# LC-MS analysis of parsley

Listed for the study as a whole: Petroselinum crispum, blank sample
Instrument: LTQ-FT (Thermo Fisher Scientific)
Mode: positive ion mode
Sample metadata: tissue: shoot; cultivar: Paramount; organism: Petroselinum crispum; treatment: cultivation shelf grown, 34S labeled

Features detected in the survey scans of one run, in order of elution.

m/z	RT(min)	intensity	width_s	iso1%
472.238	24.56	5.5e4	18	19
649.218	24.82	6.2e4	12	31
542.118	24.85	1.4e5	71	19
515.281	24.98	6.7e4	11	22
472.239	24.98	4.7e4	15	24
703.263	25.01	1.1e5	15	31
878.309	25.01	1.1e5	11	60
295.102	25.01	1.0e5	13	12
265.092	25.01	9.8e4	11	10
708.240	25.01	9.8e4	11	58
549.239	25.01	9.5e4	11	18
734.192	25.01	8.6e4	13	30
681.282	25.01	8.4e4	11	21
341.144	25.01	7.1e4	11	15
1074.330	25.01	6.1e4	13	46
813.324	25.01	5.6e4	10	37
1038.446	25.01	5.5e4	11	46
737.271	25.01	5.2e4	10	39
1047.875	25.01	5.0e4	11	156
700.255	25.01	4.8e4	13	56
427.145	25.01	4.6e4	10	-
877.805	25.01	4.5e4	11	-
705.239	25.01	4.4e4	15	25
506.223	25.01	4.3e4	13	26
1218.446	25.01	4.2e4	11	84
830.350	25.01	4.0e4	8	29
538.172	25.04	6.9e4	13	61
614.352	25.04	5.2e4	19	-
552.918	25.04	4.7e4	11	-
691.143	25.04	4.4e4	21	-
1045.378	25.04	4.0e4	13	40
663.198	25.07	5.8e4	11	24
383.144	25.50	3.6e4	14	18
462.160	25.57	4.0e4	12	19
418.134	25.78	4.1e4	10	21
540.123	26.15	7.3e4	11	21
183.086	26.18	3.7e4	45	11
314.144	26.21	4.4e4	27	15
691.114	26.21	3.9e4	21	-
614.324	26.24	4.6e4	27	-
552.895	26.24	4.0e4	15	-
720.249	26.27	4.4e4	20	30
471.683	26.27	3.8e4	8	20
691.105	26.27	3.7e4	21	-
582.739	26.30	9.1e4	16	-
614.313	26.30	4.1e4	14	-
361.132	26.30	3.9e4	12	28
382.207	26.30	3.7e4	14	16
472.187	26.34	9.7e4	16	44
416.176	26.34	8.5e4	12	15
575.256	26.34	6.6e4	14	45
568.262	26.34	6.5e4	14	55
464.201	26.34	5.1e4	16	32
385.170	26.34	4.8e4	20	17
223.118	26.34	4.1e4	23	-
241.054	26.53	5.9e4	12	-
552.922	26.53	4.1e4	12	-
328.196	26.56	5.8e4	22	19
300.165	26.58	5.9e4	23	13
321.094	26.64	9.2e4	32	-
614.329	26.67	4.4e4	24	-
241.054	26.70	1.0e5	19	9
614.337	26.73	5.8e4	11	-
552.905	26.73	4.9e4	15	-
691.126	26.73	4.9e4	11	-
750.204	26.73	4.7e4	57	-
352.086	26.76	8.1e4	15	12
575.256	26.80	1.3e5	14	52
464.201	26.80	9.8e4	16	37
679.317	26.80	8.0e4	17	72
720.249	26.80	7.7e4	18	-
686.311	26.80	7.7e4	14	59
361.132	26.80	7.4e4	18	28
693.793	26.80	6.3e4	14	94
691.296	26.80	6.0e4	18	37
552.913	26.80	5.2e4	8	-
959.679	26.80	3.7e4	58	-
223.118	26.83	1.1e5	13	-
385.170	26.83	1.0e5	14	15
471.684	26.83	6.9e4	18	-
325.113	26.83	5.1e4	13	-
552.884	26.83	5.0e4	12	-
519.212	26.83	4.3e4	57	28
469.186	26.87	1.1e5	20	19
223.117	26.87	5.8e4	22	-
691.104	26.87	5.2e4	13	-
614.318	26.90	5.7e4	8	-
552.895	26.90	4.8e4	22	-
745.372	26.94	3.7e4	30	28
691.115	26.94	3.7e4	24	-
321.094	27.09	1.1e5	18	11
300.165	27.09	9.2e4	14	11
305.120	27.09	4.1e4	16	-
328.196	27.12	7.9e4	16	-
603.225	27.12	6.7e4	12	22
448.217	27.12	5.0e4	16	25
495.111	27.27	7.7e4	21	24
622.233	27.33	6.0e4	23	29
614.336	27.73	3.8e4	17	-
615.171	27.76	4.1e4	48	24
355.160	27.79	8.9e4	17	17
527.106	27.79	5.0e4	23	21
709.313	27.79	5.0e4	13	28
265.092	27.79	3.7e4	11	-
377.142	27.79	3.6e4	19	-
400.218	27.82	1.3e5	17	21
487.202	27.82	1.3e5	13	22
747.269	27.82	9.7e4	17	-
619.244	27.82	8.8e4	13	24
559.196	27.82	5.5e4	13	46
736.271	27.82	5.3e4	11	55
577.270	27.82	5.3e4	13	22
614.352	27.82	4.7e4	17	-
762.224	27.82	4.3e4	15	35
874.391	27.82	4.2e4	15	-
552.919	27.82	4.2e4	7	-
411.113	27.88	1.2e5	11	16
474.182	27.88	9.8e4	13	21
666.281	27.88	6.5e4	15	27
622.234	27.88	5.1e4	15	26
614.364	27.88	4.8e4	19	-
552.928	27.88	4.0e4	13	-
402.233	27.95	4.2e4	11	-
1080.492	28.18	6.5e4	11	42
355.160	28.21	1.2e5	13	16
913.348	28.21	1.1e5	11	66
709.313	28.21	9.3e4	11	34
577.270	28.21	8.5e4	11	25
265.092	28.21	7.6e4	11	10
559.196	28.21	7.6e4	15	65
731.294	28.21	7.2e4	15	31
841.355	28.21	6.5e4	11	32
1116.379	28.21	6.1e4	11	46
427.145	28.21	5.9e4	11	-
912.845	28.21	5.6e4	11	-
520.227	28.21	5.0e4	19	30
728.286	28.21	5.0e4	11	60
880.250	28.21	5.0e4	17	39
377.142	28.21	4.8e4	19	18
751.287	28.21	4.6e4	9	-
1087.423	28.21	4.4e4	13	55
1089.922	28.21	4.3e4	11	186
551.210	28.21	3.7e4	15	69
874.392	28.24	1.2e5	17	43
736.271	28.24	9.5e4	11	54
614.357	28.24	6.3e4	29	-
762.224	28.24	6.2e4	15	30
552.923	28.24	5.6e4	27	-
691.146	28.24	5.5e4	19	-
735.768	28.24	4.8e4	9	-
502.660	28.24	4.0e4	31	-
905.361	28.24	3.8e4	11	96
898.368	28.24	3.7e4	11	78
614.348	28.27	4.4e4	13	-
527.106	28.30	4.4e4	11	-
473.186	28.43	6.3e4	16	-
490.213	28.43	6.2e4	14	18
530.259	28.43	4.3e4	12	24
430.207	28.43	4.0e4	14	21
638.265	28.46	7.4e4	12	32
511.142	28.46	5.4e4	12	18
512.249	28.46	3.8e4	12	25
482.202	28.53	4.1e4	16	25
340.160	28.63	4.2e4	7	-
655.244	28.69	1.2e5	15	29
525.145	28.72	7.8e4	13	23
611.179	28.72	6.9e4	14	26
249.060	28.72	6.2e4	16	15
479.103	28.72	6.0e4	13	40
231.050	28.72	3.7e4	9	-
497.114	28.75	1.2e5	13	21
333.058	28.75	1.1e5	18	13
936.204	28.75	9.1e4	13	58
883.292	28.75	8.2e4	11	37
614.349	28.75	6.5e4	11	-
642.109	28.75	6.2e4	18	41
571.187	28.75	4.7e4	14	-
502.653	28.75	3.8e4	11	-
907.251	28.78	7.2e4	14	32
552.918	28.78	5.7e4	16	-
776.166	28.78	5.6e4	20	24
691.145	28.78	5.3e4	18	-
612.647	28.78	3.7e4	122	-
614.366	28.81	5.1e4	7	-
754.276	28.84	1.0e5	16	31
473.186	28.84	4.4e4	9	25
638.265	28.87	5.2e4	12	27
460.172	28.90	4.5e4	24	22
552.909	28.96	4.3e4	15	-
691.131	28.96	4.2e4	11	-
166.086	28.96	4.0e4	16	17
530.259	28.96	3.8e4	16	34
526.228	28.99	9.2e4	16	29
462.233	28.99	8.0e4	20	22
658.270	28.99	4.2e4	15	31
518.223	28.99	3.8e4	15	29
476.212	29.02	4.8e4	13	23
482.202	29.05	9.2e4	13	23
384.115	29.14	4.2e4	13	18
552.925	29.18	4.0e4	15	-
691.154	29.18	3.7e4	13	-
655.244	29.21	1.0e5	13	31
543.155	29.21	9.3e4	13	25
333.058	29.21	7.5e4	17	-
672.271	29.21	4.0e4	13	27
277.092	29.24	1.3e5	13	13
666.281	29.24	8.7e4	14	21
497.114	29.24	5.6e4	12	16
249.060	29.24	4.3e4	15	10
614.363	29.24	4.2e4	10	-
675.307	29.68	7.2e4	12	24
403.136	29.71	5.1e4	20	19
410.238	29.71	3.9e4	16	22
497.222	29.94	4.2e4	32	24
220.118	30.04	3.8e4	14	11
494.186	30.38	7.2e4	16	19
321.081	30.70	7.0e4	18	17
842.349	30.73	1.3e5	13	35
413.202	30.73	6.7e4	15	21
751.250	30.73	5.7e4	11	32
451.121	30.73	4.8e4	18	18
889.318	30.73	4.6e4	11	45
614.370	30.76	3.8e4	6	-
494.187	30.76	3.7e4	13	-
335.110	30.88	1.4e5	11	13
297.154	30.91	1.0e5	20	14
631.257	30.91	7.2e4	14	27
593.301	30.94	5.0e4	13	25
319.136	30.94	4.8e4	18	16
726.339	30.97	1.0e5	20	31
709.312	30.97	6.4e4	20	29
614.339	31.00	4.2e4	16	-
552.907	31.00	3.7e4	18	-
431.195	31.03	3.6e4	16	16
842.349	31.06	1.1e5	13	33
614.349	31.09	3.9e4	11	-
474.254	31.16	1.0e5	13	19
467.152	31.16	8.5e4	15	17
425.092	31.28	4.0e4	14	17
623.181	31.42	7.9e4	15	23
629.171	31.84	5.9e4	31	-
480.220	31.91	1.2e5	33	20
369.152	32.10	5.6e4	19	-
392.228	32.13	1.4e5	19	19
731.288	32.13	1.1e5	19	36
385.126	32.13	1.0e5	19	17
347.170	32.13	1.0e5	18	17
710.359	32.16	9.0e4	16	28
611.160	32.26	1.1e5	20	29
525.217	32.26	5.5e4	27	21
614.325	32.30	4.3e4	18	-
552.894	32.30	3.7e4	22	-
183.086	32.33	3.7e4	20	-
413.141	32.50	1.1e5	23	16
471.207	32.59	7.2e4	27	-
614.335	32.69	3.7e4	10	-
442.192	32.72	4.1e4	29	19
291.107	32.85	1.4e5	34	12
655.184	32.85	1.3e5	30	25
497.113	32.85	8.4e4	12	17
539.160	32.85	6.6e4	12	21
639.210	32.85	5.6e4	17	29
354.176	32.85	5.0e4	32	16
309.164	32.85	4.6e4	17	15
249.060	32.85	4.4e4	13	-
479.103	32.85	4.2e4	13	27
347.074	32.88	9.7e4	32	12
670.140	32.88	4.4e4	13	-
503.187	32.88	3.7e4	21	13
647.275	32.94	9.8e4	21	-
183.086	32.94	4.8e4	15	-
758.307	32.97	7.3e4	28	-
614.359	32.97	5.4e4	17	-
691.152	32.97	4.3e4	17	-
552.926	32.97	4.3e4	17	-
614.341	33.10	4.5e4	17	-
691.131	33.10	3.8e4	17	-
249.060	33.10	3.7e4	21	-
647.239	33.13	4.0e4	15	31
614.325	33.13	3.9e4	15	-
483.243	33.16	4.7e4	15	16
609.239	33.23	6.3e4	25	-
513.208	33.29	5.5e4	13	24
471.126	33.29	4.1e4	13	22
637.260	33.32	1.1e5	12	31
559.187	33.32	3.7e4	11	28
543.218	33.48	5.3e4	29	31
552.913	33.48	4.9e4	27	-
205.097	33.48	4.1e4	15	-
623.208	33.55	4.1e4	15	39
637.224	33.55	3.9e4	21	36
489.137	33.55	3.7e4	30	17
691.147	33.58	4.3e4	44	-
614.361	33.58	3.7e4	7	-
205.096	33.64	7.3e4	19	22
614.341	33.64	5.6e4	23	-
593.197	33.64	5.3e4	13	35
691.132	33.64	5.0e4	11	-
541.239	33.64	4.2e4	13	28
188.070	33.64	3.8e4	17	13
205.097	33.67	1.1e5	15	14
585.265	33.67	7.5e4	11	36
555.291	33.67	5.9e4	11	31
552.899	33.67	4.6e4	13	-
656.274	33.70	1.1e5	21	-
552.908	33.70	4.1e4	23	-
663.239	33.73	4.3e4	10	29
614.351	33.77	5.1e4	15	-
451.181	33.80	9.5e4	28	22
468.207	33.83	7.1e4	28	17
573.265	33.83	5.2e4	17	32
415.160	33.83	3.7e4	27	19
529.249	33.89	6.4e4	23	23
893.292	33.92	1.4e5	13	41
910.318	33.92	5.2e4	11	49
614.369	33.92	5.1e4	22	-
337.149	33.92	4.9e4	17	18
552.934	33.92	4.6e4	22	-
691.161	33.92	4.3e4	15	-
321.081	33.92	3.9e4	17	17
485.105	33.92	3.9e4	31	24
582.537	34.14	4.3e4	13	44
552.916	34.14	3.8e4	16	-
582.788	34.17	4.4e4	13	-
454.228	34.17	3.8e4	26	26
447.150	34.20	9.7e4	31	21
552.910	34.20	4.6e4	19	-
321.082	34.20	4.5e4	15	-
683.276	34.23	9.2e4	17	28
691.133	34.23	4.5e4	30	-
295.102	34.32	7.2e4	22	15
614.342	34.32	5.0e4	22	-
407.131	34.35	8.5e4	28	-
737.344	34.35	6.4e4	15	32
265.092	34.35	5.5e4	15	-
764.303	34.35	5.3e4	13	70
761.302	34.35	5.1e4	17	32
580.219	34.35	4.6e4	17	60
869.386	34.35	4.0e4	13	42
369.175	34.38	1.0e5	21	13
775.300	34.38	9.0e4	17	38
414.233	34.38	8.7e4	28	21
699.344	34.38	8.4e4	12	28
605.302	34.38	6.5e4	17	23
759.326	34.38	6.0e4	17	27
790.256	34.38	5.9e4	19	36
948.387	34.38	5.2e4	13	74
366.212	34.38	5.1e4	17	18
614.353	34.38	4.6e4	10	-
691.145	34.38	4.2e4	22	-
1122.540	34.38	3.6e4	15	55
433.170	34.42	4.8e4	32	-
803.224	34.48	6.3e4	14	41
454.190	34.55	6.3e4	12	17
495.243	34.55	3.6e4	14	27
483.243	34.65	5.3e4	16	-
614.328	34.85	4.1e4	12	-
325.149	34.92	1.3e5	23	15
351.177	34.92	4.2e4	28	18
342.176	34.95	8.6e4	25	17
427.217	34.95	4.9e4	17	18
353.196	34.95	4.3e4	15	18
666.318	34.95	4.1e4	19	29
406.243	34.98	4.1e4	15	23
614.338	34.98	3.9e4	38	-
367.133	35.19	4.0e4	30	18
339.092	35.26	3.7e4	36	17
442.144	35.45	7.4e4	23	-
552.915	35.58	3.8e4	17	-
778.370	35.61	5.9e4	13	35
398.202	35.64	1.3e5	19	15
428.213	35.64	5.7e4	34	-
474.218	35.64	3.9e4	24	26
400.181	35.67	9.4e4	29	12
541.275	35.67	8.9e4	16	32
457.191	35.67	6.7e4	22	22
421.110	35.67	6.1e4	20	16
383.155	35.67	4.9e4	27	-
573.302	35.76	4.5e4	14	33
645.323	35.84	1.1e5	18	33
485.259	35.84	5.6e4	24	24
979.309	35.92	6.1e4	26	51
552.900	35.92	4.2e4	6	-
469.254	35.95	5.7e4	15	24
614.337	35.95	5.6e4	18	-
691.127	35.95	4.5e4	18	-
614.322	36.01	5.2e4	32	-
552.895	36.01	4.6e4	46	-
969.440	36.03	1.1e5	24	44
485.213	36.06	1.0e5	37	23
828.350	36.11	6.4e4	32	40
339.092	36.11	5.0e4	15	15
614.308	36.11	4.7e4	11	-
389.217	36.11	4.3e4	16	21
691.092	36.11	4.3e4	10	-
614.331	36.17	4.9e4	7	-
487.226	36.17	4.3e4	31	-
489.160	36.17	4.2e4	29	25
670.235	36.20	7.6e4	29	31
365.063	36.22	3.8e4	13	-
